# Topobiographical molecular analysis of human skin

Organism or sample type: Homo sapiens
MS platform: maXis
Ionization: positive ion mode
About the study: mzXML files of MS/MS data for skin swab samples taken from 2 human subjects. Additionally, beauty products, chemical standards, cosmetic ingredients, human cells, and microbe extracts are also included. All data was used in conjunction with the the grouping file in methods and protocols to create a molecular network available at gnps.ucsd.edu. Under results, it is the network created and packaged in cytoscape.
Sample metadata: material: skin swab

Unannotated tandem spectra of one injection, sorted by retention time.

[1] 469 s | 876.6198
strong (>30%): 471.5710 537.7200 860.1804
medium (5-30%): 221.2824 795.9751 472.5723 635.7847 861.1857 187.2146 874.0552 230.2028 171.1004 303.2367 511.6999 257.2351 178.2054 265.3263 370.4414

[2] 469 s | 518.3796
strong (>30%): 245.2910 227.2697 483.6692 481.6572 177.2028
medium (5-30%): 243.2771 484.6787 246.2978 100.1391 123.1573 378.4511 124.1602 276.3466 482.6546 136.1000 228.2728 185.2374 516.7186

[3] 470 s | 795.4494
strong (>30%): 577.6661 669.7668 111.1127 670.7645 455.5075 523.6145 129.1350 577.7339 723.8805 563.7203 703.8929 105.0985 709.8630 792.0458 177.2053
medium (5-30%): 383.4052 416.4883 101.1227

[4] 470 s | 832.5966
strong (>30%): 471.5733 816.1215 817.1276 523.6852 221.2765 554.6394 353.4362 495.5812 227.2694 521.6711
medium (5-30%): 265.3327 591.7322 514.6077 147.1755 441.5389 518.7473 218.2706 251.2072

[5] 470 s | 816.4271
strong (>30%): 577.6656 177.2014 578.6699 799.9501 105.0985
medium (5-30%): 800.9529 377.4362 617.6842 599.6562 178.2047 111.1130 201.2380 605.7271 659.6969 129.1360 123.1215 579.6705 273.3377

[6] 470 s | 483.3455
strong (>30%): 227.2700 189.2294 481.6680 171.2101 480.6953 172.2104 175.1252 481.5733 210.2508
medium (5-30%): 281.2971 463.6979 240.0339 165.2078 239.3031 244.2675 325.3864 431.6559 449.6609

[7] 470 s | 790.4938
strong (>30%): 773.9962 415.4947 629.7482 111.1127 774.9991 701.8913 129.1339 429.5193 772.0724
medium (5-30%): 101.1234 557.6450 215.2604 669.7684 755.9698 702.8976 776.0055 416.4946 556.7404

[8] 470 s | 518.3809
strong (>30%): 483.6720 227.2695 484.6766
medium (5-30%): 245.2920 228.2741 177.2007 246.2954 481.6529 377.4311 515.7174
weak (<5%): 105.0964 244.2831 235.2315 243.2764 485.6896 516.7291 189.2310 283.3321

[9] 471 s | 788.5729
strong (>30%): 771.8255 773.7497 774.7512 629.5493 129.0943 111.0777 415.3647 133.1275 341.3741 429.3849 755.7331 101.0901
medium (5-30%): 701.6678 471.4213 772.8286 472.4238 756.7193 416.3679

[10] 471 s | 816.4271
strong (>30%): 577.4823 177.1466 578.4880
medium (5-30%): 105.0666 799.6931 800.6937 377.3123 599.4708 111.0771 201.1737 617.4869 605.5339 579.4877 129.0945 471.4191 137.0781 801.6987 123.0819

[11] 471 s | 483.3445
strong (>30%): 481.5118 435.5047 480.5489 206.1819 239.2272 285.3512 101.0911 165.1656 412.4000 189.1710 209.0096 268.2592 447.5307 175.0719 185.1725 339.3946 341.3169 415.3693

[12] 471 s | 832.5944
strong (>30%): 471.4205
medium (5-30%): 472.4251 365.2453 489.4683 427.4352 621.4272 193.1933 269.8127 483.4892 129.0910 177.1693 427.4741 646.5500 189.1026 286.1949 386.9453 455.5122 472.4991

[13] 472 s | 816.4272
strong (>30%): 577.2980 177.0889 578.3004 105.0322 799.4408
medium (5-30%): 377.1925 111.0429 800.4377 617.2894 599.2802 201.1111 605.3403 579.3065 137.0338 123.0418 255.1553 178.0918 477.2968

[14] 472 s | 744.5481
strong (>30%): 727.5528 385.2334 728.5582
medium (5-30%): 177.1087 133.0829 357.3339 337.1013 363.2484 313.3075 729.5561 503.3040 381.1081 683.5343 221.1392 353.2132 364.2560 397.2432 270.2813

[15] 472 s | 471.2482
strong (>30%): 455.3718 217.1416 456.3756 313.2721 199.1309
medium (5-30%): 314.2718 277.2121 239.2333 469.4148 468.4221 176.0146 139.1460 337.1113 368.2198 109.1037 130.0615 240.2375 418.2123

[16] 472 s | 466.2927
strong (>30%): 177.0891
medium (5-30%): 464.3350 255.1938 327.2525 105.0322 225.0424 178.0913 463.3384 185.1481 163.0716 129.0545 328.2521 431.0853 429.0946 167.0065 173.1556 157.0069 161.1115

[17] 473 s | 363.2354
strong (>30%): 149.0225
medium (5-30%): 163.0742 121.0268 167.0343 150.0246 164.0786 105.0316 151.0366 106.0317 176.0067 225.0423 243.0951 335.2631 99.1148 163.0199 337.3167
weak (<5%): 102.0628 247.1310

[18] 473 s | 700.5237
strong (>30%): 337.1028 683.5271
medium (5-30%): 684.5341 338.1033 133.0848 357.3355 313.3089 177.1099 685.5375 459.2777
weak (<5%): 309.1886 415.2479 221.1350 314.3048

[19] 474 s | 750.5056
strong (>30%): 385.2321 386.2359
medium (5-30%): 387.2413

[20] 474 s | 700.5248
strong (>30%): 683.5275 337.1026 684.5313
medium (5-30%): 133.0847 338.1055 313.3083 357.3338 177.1094 685.5330 221.1362 265.1610 459.2764 117.0897 309.1898 358.3374
weak (<5%): 460.2821 686.5299 269.2809

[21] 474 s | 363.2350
strong (>30%): 149.0215
medium (5-30%): 121.0261 163.0715 361.2424 247.1316 265.1415 167.0347 150.0246 105.0314
weak (<5%): 151.0973 336.3200

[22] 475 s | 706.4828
strong (>30%): 365.1316 702.5605 366.1382
medium (5-30%): 703.5750 177.0896 685.5358 105.0314 704.5591 164.0749 686.5301 106.0640 331.3246 311.2003 170.2023 326.2093 360.2136 155.0994 239.1582

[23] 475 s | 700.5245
strong (>30%): 337.1026 683.5270
medium (5-30%): 338.1047 684.5317 133.0835 339.1055 685.5340 221.1341
weak (<5%): 313.3053 177.1111

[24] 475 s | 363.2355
strong (>30%): 149.0216
medium (5-30%): 121.0277 167.0302 163.0734 150.0255 265.1407 164.0761
weak (<5%): 243.0997

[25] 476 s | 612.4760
strong (>30%): 595.4768 596.4791
medium (5-30%): 371.2260 133.0843 313.3082 177.1121 221.1374 357.3327 597.4827
weak (<5%): 265.1640 507.4226

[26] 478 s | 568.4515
strong (>30%): 551.4508 552.4547
medium (5-30%): 327.2005 133.0840 553.4554 177.1101 357.3351 313.3079 177.0894 221.1362

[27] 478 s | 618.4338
strong (>30%): 614.5054 615.5117 615.4036 598.4818 141.1183 219.0698 111.0833 233.0791 601.3079 143.1686 107.0842 206.2048 616.3682 133.0866 316.3282 420.2762 597.4865 114.1042

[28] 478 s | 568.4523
strong (>30%): 551.4500
medium (5-30%): 552.4531 327.1996 177.1108 313.3081 133.0849 357.3335
weak (<5%): 553.4561

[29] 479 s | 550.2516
strong (>30%): 177.0900
medium (5-30%): 201.1103 377.1941 105.0320 178.0927 133.0844 255.1539 328.1864 402.2155 378.1952 327.2012 401.2156 183.0989 473.2867 129.0533 313.3075 357.3360 111.0414

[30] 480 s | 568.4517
strong (>30%): 551.4508 552.4544
medium (5-30%): 327.1995 133.0837 177.1106 313.3071 357.3351 221.1362 553.4548
weak (<5%): 265.1626 309.1902 507.4290

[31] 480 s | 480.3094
strong (>30%): 177.0896 463.3982
medium (5-30%): 105.0324 464.4006 239.1468 178.0934 341.2661
weak (<5%): 133.0844

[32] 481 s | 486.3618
strong (>30%): 485.3798 485.2854
medium (5-30%): 486.3832 486.2888

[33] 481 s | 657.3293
strong (>30%): 177.0862 377.2005 101.0591 165.0909 275.2528 385.2348 93.0710 133.1062 227.1291 486.2820 641.4349 228.8943 242.0111 281.1187 482.2700 121.0977 123.0428 179.0957

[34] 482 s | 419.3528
strong (>30%): 195.1212 133.0848
medium (5-30%): 177.1101 151.0947 313.3055 196.1225 169.1942 314.3114 225.2565 141.1617
weak (<5%): 107.0686 111.1139

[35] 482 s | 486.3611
strong (>30%): 466.4103 405.3543 195.1180 105.0313 178.0946

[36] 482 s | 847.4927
strong (>30%): 485.2852 486.2886
medium (5-30%): 397.3276 487.2926

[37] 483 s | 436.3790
strong (>30%): 419.3719
medium (5-30%): 195.1216 420.3745 133.0848
weak (<5%): 177.1107

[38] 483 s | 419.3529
strong (>30%): 195.1212 133.0849 177.1106
medium (5-30%): 151.0945 313.3061 269.2841 225.2568 417.1855 141.1628 375.3422 107.0694 251.0488 127.1453
weak (<5%): 331.3250 169.1901 314.3053 196.1271

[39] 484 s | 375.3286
strong (>30%): 151.0957 133.0845
medium (5-30%): 191.1809 111.1135 97.0974 107.0705 313.3103 152.0972 135.1162 177.1296 332.3574 314.3161 332.3212 269.2856 119.0867 87.9625 319.1210 361.3283

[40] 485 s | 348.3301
strong (>30%): 107.0693 331.3181
medium (5-30%): 332.3216 225.2543 108.0742 97.1032 226.2550 109.0747 127.1499
weak (<5%): 169.1938

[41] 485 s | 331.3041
strong (>30%): 149.0578 107.0703 105.0319
medium (5-30%): 141.1624 108.0706 172.1030 273.2611 127.1503 225.2516 106.0356 113.1300 150.0625 293.0501 308.9012 99.1159 135.1140 253.1822 285.1805

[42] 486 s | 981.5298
strong (>30%): 201.1098 709.4150 441.2062 495.2578 341.2676 642.3135 641.3106 979.6262 841.4250 710.4150 696.3687 977.6323 255.1585 978.6282 183.1000 521.2153 695.3618 205.0762

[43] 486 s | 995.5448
strong (>30%): 869.4462 485.2917 991.6483 129.0529 870.4592 111.0437 441.2137 529.2757 486.2859 993.4962 778.4977 530.2841 992.6338 871.4620 585.2946 710.4219 723.4042 830.4570

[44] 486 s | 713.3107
strong (>30%): 353.3011 365.1334 337.1025 177.0891
medium (5-30%): 354.3041 338.1061 399.1786 331.3223 105.0313 377.1913 111.0411 196.9984 123.0457 417.1852 295.1618 178.0889 355.3185 363.3065

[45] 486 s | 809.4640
strong (>30%): 723.4222 469.2380 509.3075 684.3688 129.0546 683.3624 538.3002 537.3068 788.5207 437.3197 111.0411 577.3760
medium (5-30%): 805.5524 789.5289 342.2668 177.0927 147.0654 510.3066

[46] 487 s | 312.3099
strong (>30%): 310.1295 241.2325 267.1660 151.0754 191.1013 244.1998 231.9486 295.2870 310.3050
medium (5-30%): 149.0602

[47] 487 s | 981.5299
strong (>30%): 709.4169 977.6371 641.3140 341.2667 523.3604 642.3107 342.2737 710.4011 295.1537 201.1087 273.1639 195.1239 202.1145 365.1353 129.0528 509.3032 563.3558 441.1996

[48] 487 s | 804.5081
strong (>30%): 788.5116 787.5089 459.3165 215.1264 769.5203 365.1358 460.3244 429.2460 341.2618 442.3718 723.4322 486.2856 101.0595 129.0512 573.4051 197.1174 337.0968 770.5057

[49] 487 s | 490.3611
strong (>30%): 481.8693 482.3720 173.1525 484.3449
medium (5-30%): 484.8470 487.2898 243.1709 233.1764 415.2339 231.1933 482.8730 115.1098 117.0884 177.0884 453.3553 488.2975 185.1351 214.1542

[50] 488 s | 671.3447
strong (>30%): 105.0303 177.0889 639.4492 383.2057 401.2154 669.5457 178.0919 379.1963 528.3675 668.4356 163.0743 313.2698 483.3698 227.1256 469.3501 123.0424 648.4896 151.1412

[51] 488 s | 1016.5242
strong (>30%): 799.3865 777.4043 177.0902 817.3954 999.5429 778.4058 111.0429 201.1110
medium (5-30%): 183.1003 677.3489 377.1935 255.1586 401.2185 423.1911 105.0316 1000.5423 800.3949 1001.5485

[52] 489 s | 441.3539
strong (>30%): 399.2439 135.0777 149.0950 107.0827 121.0649 121.1036 189.1648 163.1469 201.1573 135.1146 190.1678 409.3334 175.1453
medium (5-30%): 205.1557 103.0777 400.7610 157.1192 177.1163

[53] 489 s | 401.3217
strong (>30%): 399.2492
medium (5-30%): 383.3327 95.0871 291.2634 197.1257 161.1268 385.2927 183.1089 355.3380 105.0701 143.0807 129.0681 200.0732 119.0867 127.0747 132.0554 266.8474 285.2540

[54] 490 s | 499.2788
strong (>30%): 177.0887 465.3535 105.0323
medium (5-30%): 261.1118 466.3580 455.2281 93.0672 497.3333 117.0884 479.3377 497.5795 111.1149 365.1313 406.3606 497.3773 165.0571 101.0577 209.1229

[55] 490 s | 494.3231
strong (>30%): 177.0893
medium (5-30%): 355.2846 105.0313 178.0934 477.3243 455.2225 101.0579 477.4055
weak (<5%): 283.2277 356.2960 323.1506 478.4139

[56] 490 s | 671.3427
strong (>30%): 177.0909 178.0916 105.0320 111.0415 327.2477 469.3426 530.3617 183.1009 311.2606 429.2254 483.3186 129.0554 312.2927 328.2637 201.1123 217.0413 173.1567 669.4513

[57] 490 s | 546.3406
strong (>30%): 449.3820 466.4090 450.3865
medium (5-30%): 309.2770 185.1101 355.2123 139.0746 281.1341 467.4106 239.1478 467.3283 468.4126 468.3410 544.3884 411.2676 358.2248 245.1015 527.4308

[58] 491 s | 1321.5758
strong (>30%): 177.0893 1317.6826 377.1954 1318.6848 378.1966 1319.6913
medium (5-30%): 1316.6802 178.0923 999.4891 945.4398 799.3890 201.1111 1199.5994 255.1566 105.0313 577.2979 746.3425 545.2318

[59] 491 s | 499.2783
strong (>30%): 177.0869 465.3500 209.1160 189.1821 328.1798 377.1931 463.4045 156.9846 231.1951
medium (5-30%): 497.3674 253.1851 319.1245 107.0863 141.1160 245.0486 263.1643 466.3526 496.3251

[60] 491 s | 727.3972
strong (>30%): 365.1331 366.1350
medium (5-30%): 223.1445 141.1618 363.3037 367.1347
